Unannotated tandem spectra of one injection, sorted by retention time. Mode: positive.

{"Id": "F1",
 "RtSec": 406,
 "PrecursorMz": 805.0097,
 "peaks": [[546.3343, 15], [545.3399, 36], [545.2656, 4], [544.3379, 100], [538.2969, 5], [520.3516, 4], [518.3294, 6], [485.2590, 10], [325.1496, 5], [104.1103, 20]]}

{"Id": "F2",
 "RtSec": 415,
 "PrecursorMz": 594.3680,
 "peaks": [[462.2683, 11], [453.3306, 7], [367.3367, 11], [337.2525, 10], [253.1889, 7], [208.0689, 8], [201.1577, 7], [186.1350, 8], [185.0772, 15], [184.0758, 100]]}

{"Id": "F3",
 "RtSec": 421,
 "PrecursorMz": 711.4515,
 "peaks": [[390.2090, 31], [389.2040, 100], [368.2250, 24], [367.2227, 92], [366.2124, 10], [365.2075, 52], [365.1383, 26], [349.2141, 19], [197.0546, 16], [184.0748, 14]]}

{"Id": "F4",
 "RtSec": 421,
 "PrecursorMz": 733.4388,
 "peaks": [[532.2249, 5], [409.8922, 4], [390.2077, 9], [389.2050, 14], [378.1585, 4], [365.2009, 8], [359.1571, 4], [295.1516, 4], [185.0751, 12], [184.0741, 100]]}

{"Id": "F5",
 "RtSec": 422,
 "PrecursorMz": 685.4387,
 "peaks": [[367.2194, 12], [366.2068, 19], [365.2043, 100], [365.1341, 3], [347.1917, 3]]}

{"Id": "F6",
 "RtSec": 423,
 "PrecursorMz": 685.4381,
 "peaks": [[367.2204, 11], [366.2078, 16], [365.2044, 100], [365.1356, 7], [347.1940, 3]]}

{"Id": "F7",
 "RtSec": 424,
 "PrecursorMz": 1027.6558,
 "peaks": [[709.4227, 5], [708.4269, 18], [707.4194, 34], [390.2078, 8], [389.2073, 27], [387.1904, 7], [366.2073, 20], [365.2046, 100], [365.1322, 5]]}

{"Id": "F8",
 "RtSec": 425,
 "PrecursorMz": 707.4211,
 "peaks": [[389.2062, 25], [366.2055, 17], [365.2038, 100], [365.1348, 8], [333.1593, 7], [235.1247, 7], [185.0757, 8], [184.0754, 100], [184.0437, 10], [157.0926, 9]]}

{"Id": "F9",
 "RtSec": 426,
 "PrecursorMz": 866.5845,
 "peaks": [[548.3534, 4], [547.3533, 33], [546.3513, 100], [544.3369, 3], [488.2789, 8], [487.2750, 30], [341.3065, 4], [146.9840, 6]]}

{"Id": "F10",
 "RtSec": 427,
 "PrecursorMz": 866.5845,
 "peaks": [[548.3505, 5], [547.3519, 25], [546.3517, 100], [488.2817, 6], [487.2778, 25], [146.9877, 5]]}

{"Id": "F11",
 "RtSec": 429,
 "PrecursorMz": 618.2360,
 "peaks": [[558.0219, 64], [540.0060, 58], [520.2715, 31], [518.1445, 24], [488.2902, 37], [475.9904, 33], [441.3329, 47], [223.1418, 28], [185.0747, 25], [184.0743, 100]]}

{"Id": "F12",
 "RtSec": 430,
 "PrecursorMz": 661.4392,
 "peaks": [[343.2224, 12], [342.2085, 26], [341.2070, 100], [184.0774, 10]]}

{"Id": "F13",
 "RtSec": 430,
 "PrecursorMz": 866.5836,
 "peaks": [[587.2116, 8], [548.3620, 7], [547.3564, 37], [546.3478, 100], [544.3610, 7], [488.2792, 13], [487.2774, 30], [365.2069, 10], [184.0779, 6], [86.0985, 7]]}

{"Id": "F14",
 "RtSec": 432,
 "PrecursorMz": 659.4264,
 "peaks": [[542.2555, 4], [515.3634, 6], [487.2958, 5], [343.2147, 8], [342.2088, 17], [341.2058, 100], [184.0724, 14], [149.0952, 4], [133.1060, 5], [95.0943, 4]]}

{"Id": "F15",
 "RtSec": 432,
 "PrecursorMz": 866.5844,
 "peaks": [[548.3555, 4], [547.3544, 24], [546.3527, 100], [488.2817, 6], [487.2763, 24], [104.1110, 16]]}

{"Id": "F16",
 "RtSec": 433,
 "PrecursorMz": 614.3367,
 "peaks": [[547.3573, 11], [546.3419, 42], [488.2770, 31], [487.2763, 100], [463.2687, 7], [462.2702, 14], [341.2923, 7], [146.9834, 11], [137.0982, 7], [104.1118, 51]]}

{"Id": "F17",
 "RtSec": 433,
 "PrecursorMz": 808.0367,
 "peaks": [[548.3600, 6], [547.3537, 26], [546.3515, 100], [487.2851, 4], [184.0734, 10], [104.1096, 15]]}

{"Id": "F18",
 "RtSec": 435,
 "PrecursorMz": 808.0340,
 "peaks": [[548.3430, 4], [547.3555, 32], [546.3513, 100], [524.3631, 4], [488.2797, 4], [487.2811, 8], [184.0723, 16], [105.1112, 4], [104.1111, 16]]}

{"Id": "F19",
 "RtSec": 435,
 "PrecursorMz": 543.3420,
 "peaks": [[488.2813, 8], [487.2771, 100], [341.3019, 4], [146.9843, 7], [104.1112, 48]]}

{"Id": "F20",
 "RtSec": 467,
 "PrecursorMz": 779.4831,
 "peaks": [[723.4891, 6], [599.4994, 8], [426.2128, 10], [425.2094, 51], [277.2661, 5], [184.0740, 100], [175.0315, 6], [146.9811, 7], [103.0811, 5], [86.1027, 5]]}

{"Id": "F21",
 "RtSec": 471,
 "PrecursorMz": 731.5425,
 "peaks": [[379.2748, 4], [378.2673, 24], [377.2632, 100], [184.0738, 31]]}

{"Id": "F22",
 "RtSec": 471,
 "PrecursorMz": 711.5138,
 "peaks": [[378.2670, 8], [377.2630, 10], [358.2418, 26], [357.2371, 100], [184.0694, 5]]}

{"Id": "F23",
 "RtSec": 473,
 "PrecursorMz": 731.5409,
 "peaks": [[378.2665, 29], [377.2639, 100], [184.0743, 75]]}

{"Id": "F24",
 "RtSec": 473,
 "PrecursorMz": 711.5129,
 "peaks": [[377.2621, 11], [359.2439, 6], [358.2430, 28], [357.2385, 100], [184.0755, 3]]}

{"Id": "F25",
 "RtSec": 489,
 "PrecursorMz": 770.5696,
 "peaks": [[629.5438, 10], [305.2310, 6], [191.1295, 7], [189.1499, 6], [185.0835, 7], [184.0751, 100], [180.1112, 6], [147.1039, 15], [146.9870, 14], [137.0640, 6]]}

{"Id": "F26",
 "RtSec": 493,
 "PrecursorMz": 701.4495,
 "peaks": [[641.3787, 5], [375.2154, 6], [374.2122, 39], [373.2092, 100], [184.0755, 12], [146.9839, 4]]}

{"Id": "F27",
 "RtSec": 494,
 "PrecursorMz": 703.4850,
 "peaks": [[377.2656, 4], [375.2201, 3], [374.2135, 27], [373.2089, 100], [373.1499, 4], [191.1274, 5], [184.0746, 60]]}

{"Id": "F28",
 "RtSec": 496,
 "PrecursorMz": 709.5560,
 "peaks": [[527.3868, 6], [380.2773, 16], [379.2798, 62], [354.2570, 15], [353.2670, 60], [350.2075, 7], [341.1557, 7], [185.0811, 9], [184.0747, 100], [133.0878, 17]]}

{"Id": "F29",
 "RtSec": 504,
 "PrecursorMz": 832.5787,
 "peaks": [[832.5786, 100], [774.5152, 31], [773.5016, 54], [651.5167, 11], [650.5152, 33], [649.5131, 73], [627.5338, 17], [184.0742, 88], [146.9845, 64], [86.1004, 12]]}

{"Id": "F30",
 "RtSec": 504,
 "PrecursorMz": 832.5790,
 "peaks": [[832.5717, 57], [774.5182, 10], [773.5081, 27], [651.5139, 11], [650.5169, 11], [649.5153, 33], [207.9943, 12], [184.0754, 100], [177.1118, 7], [146.9848, 35]]}

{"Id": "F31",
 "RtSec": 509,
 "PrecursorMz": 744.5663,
 "peaks": [[605.5458, 7], [603.5308, 11], [213.1130, 7], [191.1293, 7], [185.0764, 13], [184.0736, 100], [177.1146, 16], [147.1050, 10], [146.9830, 6], [133.0901, 15]]}

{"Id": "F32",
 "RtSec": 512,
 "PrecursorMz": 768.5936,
 "peaks": [[630.5368, 13], [629.5506, 20], [191.1250, 11], [184.0747, 100], [177.1162, 10], [147.1024, 13], [146.9812, 9], [133.0867, 13], [103.0788, 13], [86.1035, 10]]}

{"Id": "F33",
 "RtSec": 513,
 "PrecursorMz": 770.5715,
 "peaks": [[768.5278, 6], [629.5445, 7], [627.5214, 7], [311.2162, 9], [207.1294, 6], [191.1269, 8], [185.0752, 12], [184.0737, 100], [133.1398, 6], [89.0651, 12]]}

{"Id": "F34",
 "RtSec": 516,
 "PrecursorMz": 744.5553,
 "peaks": [[604.5501, 8], [603.5356, 10], [205.1514, 9], [203.1680, 7], [191.1323, 14], [185.0760, 8], [184.0747, 100], [177.1140, 8], [147.1058, 9], [133.0890, 20]]}

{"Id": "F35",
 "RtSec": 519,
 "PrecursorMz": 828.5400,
 "peaks": [[213.1101, 11], [191.1276, 26], [184.0738, 100], [177.1091, 27], [159.1400, 14], [158.0974, 9], [146.9855, 8], [135.0056, 10], [133.0880, 15], [89.0670, 11]]}

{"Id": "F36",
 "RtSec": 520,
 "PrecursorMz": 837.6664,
 "peaks": [[652.5157, 6], [651.5576, 6], [208.0053, 6], [184.0736, 100], [177.1139, 9], [147.1022, 19], [146.9829, 13], [133.0863, 16], [117.0977, 11], [103.0831, 9]]}

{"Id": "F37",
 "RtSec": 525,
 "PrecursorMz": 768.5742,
 "peaks": [[766.5419, 5], [707.4810, 5], [563.5138, 5], [205.1418, 7], [191.1276, 9], [184.0747, 100], [177.1116, 5], [147.1035, 10], [146.9822, 15], [133.0899, 10]]}

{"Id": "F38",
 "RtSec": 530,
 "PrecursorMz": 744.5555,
 "peaks": [[603.5203, 7], [279.1926, 3], [267.2698, 4], [205.1380, 6], [184.0744, 100], [177.1174, 11], [176.0678, 3], [147.1067, 8], [146.9831, 4], [133.0885, 17]]}

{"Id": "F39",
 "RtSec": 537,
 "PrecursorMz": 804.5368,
 "peaks": [[749.5038, 25], [625.5143, 29], [623.4973, 9], [603.5399, 8], [191.1271, 17], [184.0742, 100], [177.1184, 21], [146.9845, 44], [133.0872, 16], [89.0652, 10]]}

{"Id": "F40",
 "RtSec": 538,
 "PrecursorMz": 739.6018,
 "peaks": [[382.3005, 25], [381.2971, 100], [205.1444, 16], [185.0780, 22], [184.0748, 92], [147.1020, 24], [145.1224, 15], [133.0876, 13], [103.0784, 11], [89.0662, 13]]}

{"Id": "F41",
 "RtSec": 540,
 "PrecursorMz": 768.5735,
 "peaks": [[629.5406, 8], [249.1646, 12], [191.1277, 16], [185.0777, 9], [184.0726, 100], [177.1099, 13], [147.1003, 12], [133.0891, 10], [103.0793, 9], [87.0475, 8]]}

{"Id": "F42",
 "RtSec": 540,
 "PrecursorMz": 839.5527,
 "peaks": [[837.6129, 7], [307.1517, 8], [199.0861, 7], [191.1281, 9], [187.1351, 7], [185.0789, 23], [184.0719, 100], [133.0885, 16], [129.0926, 10], [89.0646, 14]]}

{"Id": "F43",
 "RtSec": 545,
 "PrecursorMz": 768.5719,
 "peaks": [[461.2662, 9], [201.1266, 6], [184.0757, 100], [177.1118, 12], [147.1017, 14], [146.9822, 16], [133.0874, 21], [103.0770, 6], [97.1069, 9], [89.0626, 8]]}

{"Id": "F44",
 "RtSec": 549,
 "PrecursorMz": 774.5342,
 "peaks": [[203.1624, 10], [199.0967, 9], [191.1287, 27], [184.0753, 100], [177.1165, 32], [159.1366, 10], [147.1007, 9], [146.9853, 11], [145.1227, 13], [103.0785, 11]]}

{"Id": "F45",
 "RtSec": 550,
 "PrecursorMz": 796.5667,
 "peaks": [[443.2923, 10], [403.2362, 8], [221.1389, 8], [191.1260, 14], [185.0751, 8], [184.0749, 100], [177.1121, 15], [147.1065, 18], [145.1268, 12], [133.0890, 16]]}

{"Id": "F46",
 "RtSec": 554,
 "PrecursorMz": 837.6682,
 "peaks": [[208.0016, 8], [191.1281, 12], [184.0744, 100], [177.1146, 17], [159.1367, 6], [147.1052, 8], [146.9857, 8], [133.0872, 8], [101.0643, 7], [89.0624, 6]]}

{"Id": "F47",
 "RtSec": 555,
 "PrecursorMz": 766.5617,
 "peaks": [[627.5156, 9], [249.1703, 6], [205.1449, 8], [191.1234, 6], [185.0782, 18], [184.0734, 100], [177.1173, 7], [147.1025, 10], [133.0908, 6], [103.0806, 8]]}

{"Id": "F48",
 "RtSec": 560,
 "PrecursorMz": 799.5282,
 "peaks": [[213.1126, 10], [205.1430, 19], [191.1290, 16], [184.0739, 100], [177.1054, 13], [173.1218, 10], [147.1025, 14], [145.1250, 12], [133.0868, 19], [89.0653, 14]]}

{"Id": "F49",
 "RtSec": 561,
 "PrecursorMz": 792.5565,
 "peaks": [[606.5412, 6], [605.5500, 5], [213.1130, 4], [191.1249, 9], [186.0772, 4], [185.0789, 17], [184.0744, 100], [177.1136, 21], [133.0870, 11], [89.0658, 8]]}

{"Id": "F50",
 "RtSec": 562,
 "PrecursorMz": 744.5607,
 "peaks": [[604.5358, 10], [603.5311, 24], [199.0887, 18], [191.1293, 15], [184.0740, 100], [177.1135, 30], [147.1033, 12], [135.0007, 11], [133.0909, 12], [103.0786, 14]]}

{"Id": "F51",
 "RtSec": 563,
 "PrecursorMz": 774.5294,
 "peaks": [[243.1158, 12], [205.1437, 13], [199.0919, 16], [191.1314, 15], [184.0735, 100], [177.1162, 25], [147.1040, 12], [133.0895, 34], [131.1082, 11], [101.0645, 18]]}

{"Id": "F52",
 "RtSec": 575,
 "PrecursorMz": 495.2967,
 "peaks": [[495.2947, 100], [375.2000, 9], [363.1987, 7], [306.1290, 6], [237.1118, 9], [158.9700, 7], [147.1172, 7], [135.0062, 6], [125.0518, 6], [123.0451, 9]]}

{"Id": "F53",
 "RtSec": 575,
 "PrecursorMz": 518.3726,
 "peaks": [[474.3130, 7], [473.3112, 17], [418.2643, 9], [417.2525, 25], [362.1983, 18], [361.1897, 100], [305.1302, 23], [151.1570, 7], [135.0061, 19], [123.0852, 10]]}

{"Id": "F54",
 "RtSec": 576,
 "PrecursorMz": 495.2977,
 "peaks": [[495.2966, 100], [207.0683, 6], [184.8891, 13], [179.0630, 6], [177.0826, 7], [145.0105, 6], [132.9930, 8], [123.0474, 6], [120.9869, 5], [111.0507, 5]]}

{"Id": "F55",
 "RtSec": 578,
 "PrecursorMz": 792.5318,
 "peaks": [[788.6043, 26], [782.5703, 18], [655.5714, 19], [606.5568, 19], [605.5503, 24], [205.1402, 26], [191.1310, 27], [185.0779, 19], [184.0754, 100], [177.1123, 38]]}

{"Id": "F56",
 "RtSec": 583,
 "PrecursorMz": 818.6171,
 "peaks": [[482.2823, 22], [481.2831, 100], [360.3230, 7], [205.1457, 7], [191.1276, 7], [185.0764, 8], [184.0744, 90], [177.1119, 9], [159.1394, 6], [133.0885, 9]]}

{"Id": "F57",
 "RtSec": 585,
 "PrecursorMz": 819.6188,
 "peaks": [[482.2903, 12], [481.2840, 79], [205.1505, 11], [203.1595, 12], [185.0787, 12], [184.0741, 100], [177.1128, 30], [159.1434, 15], [147.1055, 10], [133.0905, 22]]}

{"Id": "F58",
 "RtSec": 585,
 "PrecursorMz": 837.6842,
 "peaks": [[651.5500, 18], [207.9975, 12], [203.1680, 13], [199.0929, 13], [184.0748, 100], [177.1109, 11], [161.1213, 16], [159.1377, 16], [146.9847, 24], [89.0632, 18]]}

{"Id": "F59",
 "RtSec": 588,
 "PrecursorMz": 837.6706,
 "peaks": [[776.5772, 18], [652.5998, 10], [651.5312, 12], [208.0012, 20], [191.1255, 19], [184.0750, 100], [177.1152, 16], [146.9853, 22], [133.0896, 27], [117.0947, 13]]}

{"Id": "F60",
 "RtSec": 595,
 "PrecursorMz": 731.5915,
 "peaks": [[573.5261, 7], [572.5121, 11], [311.1534, 7], [267.1195, 7], [227.1271, 7], [205.1404, 8], [200.1453, 7], [185.0844, 7], [184.0740, 100], [177.1119, 6]]}

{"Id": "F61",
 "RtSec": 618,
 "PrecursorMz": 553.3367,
 "peaks": [[551.6260, 45], [550.6219, 100], [498.2739, 22], [497.2766, 45], [441.2139, 16], [249.1020, 5], [176.0714, 6], [142.9392, 14], [135.0059, 9], [132.9935, 7]]}

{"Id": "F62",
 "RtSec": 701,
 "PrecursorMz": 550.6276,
 "peaks": [[550.6354, 100], [489.4268, 10], [293.1364, 6], [265.1179, 7], [235.1416, 12], [219.1420, 6], [191.0459, 7], [179.1083, 7], [173.0728, 6], [123.0531, 9]]}

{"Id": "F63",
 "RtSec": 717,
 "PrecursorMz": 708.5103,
 "peaks": [[665.4750, 12], [664.4536, 19], [663.4586, 53], [608.3953, 24], [607.3928, 87], [552.3323, 34], [551.3269, 100], [496.2688, 35], [495.2658, 83], [226.9549, 14]]}

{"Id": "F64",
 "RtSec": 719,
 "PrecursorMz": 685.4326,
 "peaks": [[685.4384, 100], [609.3929, 1]]}

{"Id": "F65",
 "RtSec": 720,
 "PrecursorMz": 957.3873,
 "peaks": [[686.4305, 10], [685.4287, 7], [297.1656, 9], [297.1320, 7], [296.1502, 15], [295.1521, 100], [293.1339, 21], [226.9519, 94], [226.9236, 7], [158.9673, 9]]}

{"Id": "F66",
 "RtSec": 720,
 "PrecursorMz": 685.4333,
 "peaks": [[685.4391, 100]]}

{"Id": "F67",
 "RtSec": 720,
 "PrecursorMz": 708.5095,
 "peaks": [[664.4649, 36], [663.4570, 64], [609.4077, 10], [608.3990, 39], [607.3927, 79], [552.3290, 37], [551.3298, 100], [496.2728, 20], [495.2683, 62], [439.2033, 10]]}

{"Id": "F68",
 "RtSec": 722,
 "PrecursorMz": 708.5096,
 "peaks": [[664.4590, 32], [663.4573, 73], [609.4005, 11], [608.3966, 43], [607.3941, 98], [552.3357, 39], [551.3302, 100], [496.2729, 24], [495.2665, 67], [439.2059, 11]]}

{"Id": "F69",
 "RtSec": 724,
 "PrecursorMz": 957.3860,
 "peaks": [[685.4449, 14], [297.1328, 9], [296.1560, 18], [295.1525, 100], [295.1184, 15], [293.1766, 9], [293.1361, 19], [291.1605, 9], [226.9519, 68], [158.9677, 16]]}

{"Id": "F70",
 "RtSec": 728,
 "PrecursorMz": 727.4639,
 "peaks": [[687.4521, 11], [686.4417, 40], [685.4385, 100]]}

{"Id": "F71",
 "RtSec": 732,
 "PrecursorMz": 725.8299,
 "peaks": [[687.4377, 11], [686.4415, 54], [685.4382, 100]]}

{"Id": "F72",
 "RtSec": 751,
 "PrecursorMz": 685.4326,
 "peaks": [[685.4366, 100], [616.4935, 11], [615.5001, 16], [293.0866, 4], [277.0691, 5], [226.9499, 5], [195.1001, 4], [181.0819, 5], [158.9711, 5], [137.0622, 6]]}

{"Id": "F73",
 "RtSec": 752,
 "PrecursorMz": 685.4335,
 "peaks": [[685.4399, 100], [616.5005, 13], [615.4972, 22], [351.1834, 7], [252.1301, 5], [226.9505, 11], [197.0737, 6], [191.0716, 4], [147.0119, 4], [137.0590, 7]]}

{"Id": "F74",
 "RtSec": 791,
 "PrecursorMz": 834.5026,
 "peaks": [[834.4985, 71], [832.5758, 16], [791.4621, 28], [776.5991, 22], [694.4895, 44], [693.4816, 71], [207.9980, 22], [184.0731, 34], [164.0095, 100], [120.9689, 23]]}

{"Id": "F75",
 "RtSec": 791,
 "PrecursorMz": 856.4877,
 "peaks": [[856.4858, 100], [790.5297, 10], [769.4761, 10], [529.2661, 11], [373.2198, 8], [283.0182, 11], [207.9975, 39], [184.0792, 9], [164.0087, 13], [104.0861, 8]]}

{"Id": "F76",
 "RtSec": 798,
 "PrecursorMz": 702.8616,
 "peaks": [[430.9180, 7], [362.9217, 13], [294.9388, 11], [227.9559, 5], [226.9520, 100], [158.9665, 13], [90.9818, 3]]}

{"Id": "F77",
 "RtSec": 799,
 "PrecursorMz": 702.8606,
 "peaks": [[430.9129, 8], [362.9245, 11], [227.9522, 3], [226.9518, 100], [200.9484, 4], [158.9643, 11]]}

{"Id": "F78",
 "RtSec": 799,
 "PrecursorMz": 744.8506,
 "peaks": [[540.9011, 7], [472.9060, 13], [404.9111, 22], [336.9246, 69], [265.9081, 9], [226.9531, 41], [201.9608, 9], [200.9529, 100], [184.0788, 9], [158.9674, 22]]}

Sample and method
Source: Mus musculus
Acquired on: maXis 4G
Treatment: taurocholic acid gavage
Extract: methanol-water (7:3)
Material: blood
Study: Bile acids gavage experiment
